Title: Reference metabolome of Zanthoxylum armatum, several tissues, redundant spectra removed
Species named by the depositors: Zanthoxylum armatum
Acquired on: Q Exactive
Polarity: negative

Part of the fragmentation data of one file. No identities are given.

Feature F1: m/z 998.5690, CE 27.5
142.125 0.65
374.274 0.70
480.553 0.70
483.121 0.76
483.322 0.75
602.761 0.77
870.829 1.00

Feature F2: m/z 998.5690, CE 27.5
291.014 0.78
444.940 1.00
528.110 0.81
809.790 0.99
816.532 0.91
861.939 0.89

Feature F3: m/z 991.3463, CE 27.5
71.014 0.03
89.024 0.03
101.025 0.02
135.045 0.10
163.040 0.75
164.043 0.02
178.064 0.64
193.087 1.00
194.090 0.03
387.146 0.02

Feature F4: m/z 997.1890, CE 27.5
151.004 0.06
178.999 0.02
243.030 0.07
255.030 0.19
271.025 0.41
272.030 0.02
285.040 0.02
300.027 0.80
301.034 0.21
447.092 0.02
463.088 0.03
505.098 1.00
506.101 0.08

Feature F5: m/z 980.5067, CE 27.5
71.014 0.44
121.030 0.69
122.991 0.34
164.794 0.38
209.118 1.00
210.122 0.70
248.765 0.38
276.210 0.45
291.198 0.70
293.213 0.91
307.193 0.53
309.205 0.65
397.135 0.71
534.346 0.45
699.814 0.49

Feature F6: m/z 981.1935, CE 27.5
151.004 0.06
163.003 0.02
227.035 0.17
229.051 0.04
243.030 0.02
255.030 0.46
256.035 0.04
257.046 0.02
271.025 0.11
284.032 0.74
285.040 0.22
300.027 0.18
301.035 0.13
447.093 0.25
489.103 1.00
490.107 0.07

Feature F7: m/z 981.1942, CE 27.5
151.004 0.07
178.999 0.03
243.030 0.07
255.030 0.19
271.025 0.42
272.030 0.02
300.027 0.86
301.035 0.21
463.088 0.03
505.099 1.00
506.102 0.08

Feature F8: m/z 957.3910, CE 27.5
123.009 0.02
169.123 1.00
170.127 0.03
371.113 0.02
757.249 0.08

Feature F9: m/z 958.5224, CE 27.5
143.909 0.81
155.986 0.71
195.144 0.96
209.118 0.89
228.921 0.98
255.233 0.85
310.159 0.89
328.768 0.90
329.049 0.95
379.192 0.82
482.044 0.77
737.433 0.98
762.889 1.00

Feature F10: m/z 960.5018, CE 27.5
71.014 0.84
89.025 0.61
171.102 0.65
250.268 0.54
255.231 0.62
277.218 0.58
394.003 0.55
397.134 1.00

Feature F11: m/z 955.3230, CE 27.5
96.960 0.05
105.035 0.05
133.030 0.12
134.037 0.31
135.045 0.08
161.024 0.03
162.032 0.13
231.102 0.27
275.092 1.00
276.096 0.04
407.135 0.11

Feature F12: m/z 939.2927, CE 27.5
105.035 0.05
133.030 0.12
134.037 0.27
135.045 0.10
161.024 0.02
162.032 0.11
231.102 0.29
275.092 1.00
276.096 0.05
407.135 0.10

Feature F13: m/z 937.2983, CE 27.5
151.004 0.07
178.999 0.03
239.165 0.05
243.030 0.05
255.030 0.13
271.025 0.29
283.156 0.02
300.027 0.62
301.035 0.25
609.146 1.00
610.150 0.11

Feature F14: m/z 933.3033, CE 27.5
71.014 0.03
109.029 0.07
119.050 1.00
120.054 0.03
123.045 0.03
145.029 0.02
151.004 0.02
152.012 0.03
153.019 0.16
163.040 0.44
167.035 0.14
177.056 0.08
296.054 0.02
297.061 0.11
311.077 0.22
475.124 0.91
476.128 0.09

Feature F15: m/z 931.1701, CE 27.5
151.004 0.08
178.998 0.03
243.029 0.03
255.030 0.11
271.024 0.20
300.027 0.48
301.035 0.40
302.038 0.03
447.093 1.00
448.096 0.10

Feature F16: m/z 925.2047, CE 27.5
107.014 0.02
121.030 0.02
151.004 0.10
163.004 0.02
178.999 0.05
227.035 0.02
243.030 0.06
255.030 0.15
271.025 0.28
272.029 0.02
300.027 0.56
301.035 0.43
302.039 0.02
314.042 0.03
447.093 1.00
448.096 0.08
477.103 0.05

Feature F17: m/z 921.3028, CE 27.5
107.014 0.02
151.004 0.09
163.004 0.02
178.999 0.04
227.035 0.02
243.029 0.04
255.030 0.14
271.025 0.26
272.029 0.02
300.027 0.57
301.035 0.43
302.038 0.02
429.212 0.02
447.093 1.00
448.096 0.09

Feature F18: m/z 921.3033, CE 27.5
133.029 0.10
163.040 0.03
175.040 0.02
284.032 0.07
285.040 0.06
297.041 0.14
298.048 0.08
299.056 0.17
311.056 0.02
327.051 0.92
328.054 0.05
339.051 0.03
357.061 0.24
369.060 0.02
447.093 1.00
448.096 0.09

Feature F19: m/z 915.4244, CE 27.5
151.004 0.04
178.998 0.02
226.027 0.03
243.030 0.08
254.022 0.03
255.030 0.05
271.025 0.36
272.030 0.03
300.027 0.52
301.034 0.15
341.067 0.03
451.102 0.05
463.088 1.00
464.091 0.08

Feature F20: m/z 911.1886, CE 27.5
151.004 0.08
178.998 0.04
191.056 0.02
227.035 0.02
243.030 0.05
255.030 0.15
271.025 0.29
284.033 0.21
285.040 0.46
286.044 0.03
300.027 0.65
301.035 0.28
447.093 0.56
448.096 0.05
463.088 1.00
464.091 0.08

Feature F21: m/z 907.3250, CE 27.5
117.035 0.06
161.025 0.03
163.040 0.03
269.045 0.02
281.045 0.02
283.061 0.41
284.065 0.03
311.056 0.75
312.059 0.06
323.056 0.03
341.067 0.07
431.098 1.00
432.101 0.10

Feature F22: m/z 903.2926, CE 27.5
71.014 0.03
93.035 0.11
101.024 0.02
119.050 0.92
120.054 0.03
137.024 0.26
163.040 0.45
181.051 0.06
281.067 0.25
445.114 1.00
446.117 0.09

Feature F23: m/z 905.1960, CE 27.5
99.926 0.14
116.929 1.00
117.929 0.04

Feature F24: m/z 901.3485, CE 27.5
71.014 0.04
73.029 0.03
83.014 0.02
85.030 0.02
89.024 0.04
93.035 0.04
108.022 0.02
121.030 0.03
136.017 0.76
137.023 0.02
149.046 0.04
151.040 1.00
152.043 0.03
173.045 0.02
191.056 0.02
205.124 0.05
207.102 0.26
223.134 0.12
249.113 0.03
267.124 0.02
327.124 0.07
339.123 0.02
342.111 0.05
357.134 0.86
358.139 0.06
411.167 0.04
501.176 0.03
769.308 0.09
901.349 0.27

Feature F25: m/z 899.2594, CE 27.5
85.030 0.03
93.035 0.14
108.022 0.03
109.030 0.02
111.045 0.02
117.035 0.05
134.038 0.06
135.045 0.03
152.012 0.03
159.046 0.02
173.046 0.19
178.027 0.02
187.076 0.03
191.056 0.39
231.103 0.02
257.082 0.03
269.045 0.02
275.093 0.05
281.045 0.02
283.061 0.34
284.065 0.02
293.048 0.02
293.103 0.08
311.056 0.68
312.059 0.07
323.056 0.02
341.066 0.08
431.098 1.00
432.101 0.11
449.145 0.22
450.147 0.03
465.101 0.04
466.104 0.04
467.107 0.02
467.158 0.20
468.158 0.02

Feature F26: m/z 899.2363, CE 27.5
151.004 0.07
178.999 0.04
243.030 0.05
255.030 0.15
271.025 0.30
272.029 0.02
300.027 0.65
301.034 0.27
609.146 1.00
610.149 0.13

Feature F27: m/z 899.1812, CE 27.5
87.009 0.02
93.035 0.12
111.045 0.02
117.035 0.05
134.037 0.05
135.045 0.02
161.024 0.02
163.040 0.02
173.045 0.16
187.077 0.02
191.056 0.33
231.103 0.02
257.082 0.03
268.037 0.02
275.092 0.05
281.045 0.02
283.061 0.34
284.065 0.02
293.103 0.07
311.056 0.66
312.059 0.04
323.056 0.03
341.066 0.07
431.098 1.00
432.101 0.10
449.145 0.19
467.156 0.19

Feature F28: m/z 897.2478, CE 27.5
93.035 0.06
133.029 0.03
151.003 0.04
173.045 0.14
187.076 0.03
191.056 0.29
213.092 0.02
256.038 0.02
257.082 0.04
275.092 0.06
284.032 0.43
285.040 1.00
286.043 0.33
287.046 0.14
327.050 0.02
447.093 0.90
448.096 0.40
449.098 0.28
449.147 0.11
450.095 0.02

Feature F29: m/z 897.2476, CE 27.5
65.003 0.02
93.034 0.02
107.014 0.05
109.030 0.03
121.029 0.04
151.004 0.17
152.007 0.04
163.004 0.05
173.046 0.04
178.999 0.09
180.002 0.03
191.056 0.12
227.034 0.03
243.030 0.07
244.033 0.04
245.045 0.02
255.030 0.23
256.033 0.12
257.035 0.05
257.081 0.02
271.025 0.38
272.028 0.21
273.031 0.10
275.092 0.02
283.025 0.02
300.027 0.77
301.033 0.93
302.036 0.52
303.040 0.17
431.135 0.03
447.093 1.00
448.096 0.98
449.098 0.83
450.101 0.05

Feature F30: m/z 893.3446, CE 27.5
71.014 0.05
73.029 0.02
85.029 0.04
101.024 0.05
113.025 0.03
161.046 0.02
227.035 0.23
229.051 0.05
255.030 0.37
256.036 0.05
257.045 0.04
284.032 0.49
285.040 0.53
286.044 0.03
375.239 0.07
417.249 0.12
431.098 1.00
432.101 0.09
